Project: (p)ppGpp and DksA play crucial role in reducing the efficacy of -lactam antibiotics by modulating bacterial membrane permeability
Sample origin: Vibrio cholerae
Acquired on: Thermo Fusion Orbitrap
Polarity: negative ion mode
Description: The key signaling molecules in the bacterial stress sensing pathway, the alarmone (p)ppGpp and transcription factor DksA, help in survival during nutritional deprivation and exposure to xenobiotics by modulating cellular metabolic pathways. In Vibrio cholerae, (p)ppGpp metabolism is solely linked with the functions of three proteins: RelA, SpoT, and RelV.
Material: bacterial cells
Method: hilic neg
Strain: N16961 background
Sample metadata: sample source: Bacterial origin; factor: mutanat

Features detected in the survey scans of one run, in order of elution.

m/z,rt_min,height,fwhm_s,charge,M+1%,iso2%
312.819,2.68,1.4e4,11,-,-,-
310.822,2.68,1.2e4,9,-,-,-
148.980,2.68,1.2e4,7,-,-,-
210.961,2.68,1.0e4,16,-,-,-
507.937,2.68,8.1e3,23,-,-,-
218.993,2.68,7.4e3,11,-,-,-
422.072,2.68,7.4e3,14,-,-,-
236.890,2.68,7.0e3,9,-,-,-
360.998,2.68,6.9e3,14,-,-,-
103.040,2.71,3.9e4,9,-,-,-
208.964,2.71,3.3e4,18,-,-,-
628.428,2.71,1.4e4,55,-,-,-
189.976,2.71,9.1e3,20,-,-,-
309.096,2.71,7.2e3,18,-,-,-
164.058,2.71,7.0e3,16,-,-,-
85.004,2.71,6.3e3,20,-,-,-
583.867,2.71,5.9e3,16,-,-,-
511.931,2.71,5.2e3,12,-,-,-
621.553,2.71,4.9e3,14,-,-,-
118.918,2.74,2.8e4,48,-,-,-
434.004,2.74,2.3e4,23,-,-,-
398.028,2.74,1.2e4,21,-,-,-
634.419,2.74,1.2e4,57,-,-,-
509.934,2.74,1.1e4,21,-,-,-
281.055,2.74,1.0e4,16,-,-,-
489.661,2.74,1.0e4,23,-,-,-
526.542,2.74,7.6e3,23,-,-,-
454.102,2.74,6.9e3,20,-,-,-
374.682,2.74,5.7e3,20,-,-,-
265.866,2.74,4.5e3,14,-,-,-
329.085,2.77,2.9e4,21,1,16,-
390.655,2.77,2.4e4,39,-,-,-
630.425,2.77,1.9e4,44,-,-,-
632.422,2.77,1.9e4,41,-,-,-
230.104,2.77,1.7e4,7,-,-,-
117.929,2.77,1.5e4,44,-,-,-
219.845,2.77,1.5e4,23,-,-,-
330.204,2.77,1.3e4,9,-,-,-
388.658,2.77,1.1e4,37,-,-,-
984.114,2.77,9.1e3,48,-,-,-
462.591,2.77,8.8e3,35,-,-,-
552.498,2.77,8.1e3,35,-,-,-
676.404,2.77,6.8e3,129,-,-,-
236.971,2.77,6.2e3,28,-,-,-
408.057,2.77,5.6e3,9,-,-,-
184.927,2.77,5.2e3,9,-,-,-
231.045,2.80,4.4e4,7,-,-,-
259.816,2.80,3.1e4,30,-,-,-
171.947,2.80,3.1e4,18,-,-,-
185.022,2.80,2.6e4,23,-,-,-
554.495,2.80,2.2e4,43,-,-,-
215.140,2.80,1.6e4,7,-,-,-
182.930,2.80,1.4e4,16,-,-,-
157.908,2.80,1.2e4,27,-,-,-
544.513,2.80,1.2e4,39,-,-,-
287.055,2.80,1.0e4,12,-,-,-
261.893,2.80,9.5e3,27,-,-,-
187.019,2.80,8.3e3,21,-,-,-
267.093,2.80,7.8e3,18,-,-,-
974.132,2.80,7.2e3,21,-,-,-
258.819,2.80,6.5e3,18,-,-,-
695.485,2.80,6.2e3,30,-,-,-
376.679,2.80,6.0e3,21,-,-,-
223.029,2.80,5.9e3,32,-,-,-
697.483,2.80,4.9e3,9,-,-,-
563.594,2.80,4.8e3,16,-,-,-
162.042,2.83,2.4e4,18,-,-,-
132.012,2.83,2.1e4,12,-,-,-
102.957,2.83,2.0e4,21,-,-,-
614.451,2.83,1.7e4,41,-,-,-
266.796,2.83,1.2e4,21,-,-,-
292.838,2.83,1.0e4,18,-,-,-
221.843,2.83,8.7e3,23,-,-,-
502.657,2.83,6.8e3,34,-,-,-
209.949,2.83,6.4e3,11,-,-,-
562.484,2.83,6.2e3,50,-,-,-
374.802,2.83,5.3e3,12,-,-,-
251.079,2.86,2.9e4,21,-,-,-
286.177,2.86,1.8e4,9,-,-,-
413.105,2.86,1.1e4,28,-,-,-
990.106,2.86,1.1e4,35,-,-,-
276.825,2.86,1.1e4,19,-,-,-
470.580,2.86,9.2e3,51,-,-,-
189.861,2.86,8.1e3,18,-,-,-
104.954,2.86,7.2e3,14,-,-,-
256.822,2.86,6.4e3,20,-,-,-
263.890,2.86,6.1e3,23,-,-,-
185.046,2.86,5.8e3,18,-,-,-
310.898,2.86,5.4e3,11,-,-,-
241.181,2.86,5.0e3,14,-,-,-
280.812,2.86,4.9e3,19,-,-,-
982.117,2.86,4.6e3,14,-,-,-
452.609,2.86,4.4e3,9,-,-,-
155.035,2.89,3.6e4,7,-,-,-
91.004,2.89,2.6e4,18,-,-,-
202.987,2.89,1.8e4,27,-,-,-
165.077,2.89,1.5e4,20,-,-,-
255.124,2.89,1.3e4,19,-,-,-
268.793,2.89,1.1e4,23,-,-,-
342.726,2.89,7.6e3,16,-,-,-
450.612,2.89,6.6e3,35,-,-,-
620.442,2.89,5.9e3,19,-,-,-
340.729,2.89,5.0e3,11,-,-,-
151.026,2.92,4.3e4,16,-,-,-
421.959,2.92,3.8e4,9,-,-,-
153.868,2.92,2.4e4,23,-,-,-
112.988,2.92,1.8e4,103,-,-,-
316.188,2.92,1.3e4,12,-,-,-
117.056,2.92,1.2e4,9,-,-,-
253.827,2.92,6.8e3,21,-,-,-
711.459,2.92,5.9e3,30,-,-,-
500.659,2.92,5.9e3,27,-,-,-
453.228,2.92,5.1e3,71,-,-,-
344.723,2.92,4.8e3,12,-,-,-
163.040,2.92,4.4e3,25,-,-,-
423.956,2.95,3.5e4,7,-,-,-
350.023,2.95,3.1e4,9,-,-,-
241.217,2.95,2.6e4,179,-,-,-
495.891,2.95,2.1e4,7,-,-,-
130.051,2.95,1.7e4,11,-,-,-
992.103,2.95,6.0e3,35,-,-,-
390.204,2.95,5.5e3,11,-,-,-
376.799,2.95,4.8e3,14,-,-,-
201.113,2.98,1.4e4,23,-,-,-
692.378,2.98,1.4e4,37,-,-,-
179.045,2.98,1.3e4,16,-,-,-
172.061,2.98,1.1e4,11,-,-,-
278.822,2.98,8.2e3,18,-,-,-
636.417,2.98,7.1e3,37,-,-,-
488.552,2.98,6.1e3,37,-,-,-
366.770,2.98,5.6e3,16,-,-,-
112.040,2.98,5.1e3,21,-,-,-
468.248,2.98,5.1e3,58,-,-,-
411.108,3.01,3.1e4,28,1,19,-
690.381,3.01,1.9e4,41,-,-,-
688.383,3.01,1.8e4,30,-,-,-
87.045,3.01,1.7e4,176,-,-,-
616.448,3.01,1.6e4,41,-,-,-
704.357,3.01,1.6e4,41,-,-,-
686.386,3.01,1.1e4,23,-,-,-
702.360,3.01,9.4e3,71,-,-,-
187.072,3.01,8.9e3,9,-,-,-
217.123,3.01,8.7e3,7,-,-,-
598.477,3.01,8.2e3,57,-,-,-
764.314,3.01,8.1e3,39,-,-,-
972.135,3.01,6.6e3,30,-,-,-
199.038,3.04,4.2e4,7,-,-,-
542.515,3.04,1.9e4,39,-,-,-
706.355,3.04,1.8e4,41,-,-,-
708.352,3.04,1.4e4,41,-,-,-
970.137,3.04,9.3e3,32,-,-,-
433.649,3.04,8.2e3,121,-,-,-
144.030,3.04,7.8e3,9,-,-,-
780.287,3.04,7.4e3,108,-,-,-
524.544,3.04,6.8e3,35,-,-,-
778.290,3.04,6.5e3,25,-,-,-
211.851,3.04,5.9e3,23,-,-,-
585.508,3.04,5.4e3,28,-,-,-
223.082,3.04,5.3e3,30,-,-,-
314.885,3.04,4.9e3,16,-,-,-
155.071,3.04,4.5e3,16,-,-,-
281.099,3.07,4.8e4,7,-,-,-
229.156,3.07,3.8e4,7,-,-,-
88.040,3.07,3.6e4,7,-,-,-
336.159,3.07,3.3e4,7,-,-,-
99.009,3.07,2.9e4,7,-,-,-
302.172,3.07,1.9e4,9,-,-,-
762.316,3.07,9.1e3,19,-,-,-
372.988,3.07,7.5e3,122,-,-,-
200.174,3.07,6.1e3,113,-,-,-
85.999,3.07,4.4e3,21,-,-,-
103.040,3.10,3.9e4,7,-,-,-
362.084,3.10,3.3e4,7,-,-,-
272.162,3.10,1.8e4,11,-,-,-
234.999,3.10,1.5e4,14,-,-,-
197.009,3.10,1.5e4,9,-,-,-
406.950,3.10,9.4e3,121,-,-,-
139.975,3.10,7.9e3,124,-,-,-
169.877,3.10,5.3e3,46,-,-,-
74.025,3.13,3.0e4,11,-,-,-
288.157,3.13,2.7e4,7,-,-,-
187.109,3.13,2.7e4,9,-,-,-
318.167,3.13,2.6e4,7,-,-,-
147.030,3.13,2.0e4,7,-,-,-
343.199,3.13,1.9e4,9,-,-,-
127.076,3.13,1.8e4,11,-,-,-
247.098,3.13,1.4e4,7,-,-,-
243.124,3.13,1.1e4,11,-,-,-
143.035,3.13,1.1e4,9,-,-,-
213.186,3.13,1.1e4,136,-,-,-
163.061,3.13,1.0e4,11,-,-,-
355.088,3.13,8.1e3,7,-,-,-
275.018,3.13,7.7e3,9,-,-,-
276.966,3.13,5.1e3,7,-,-,-
201.124,3.16,4.5e4,9,-,-,-
129.019,3.16,3.3e4,11,-,-,-
229.083,3.16,3.0e4,7,-,-,-
149.045,3.16,2.6e4,9,-,-,-
292.130,3.16,2.4e4,7,-,-,-
199.969,3.16,2.1e4,9,-,-,-
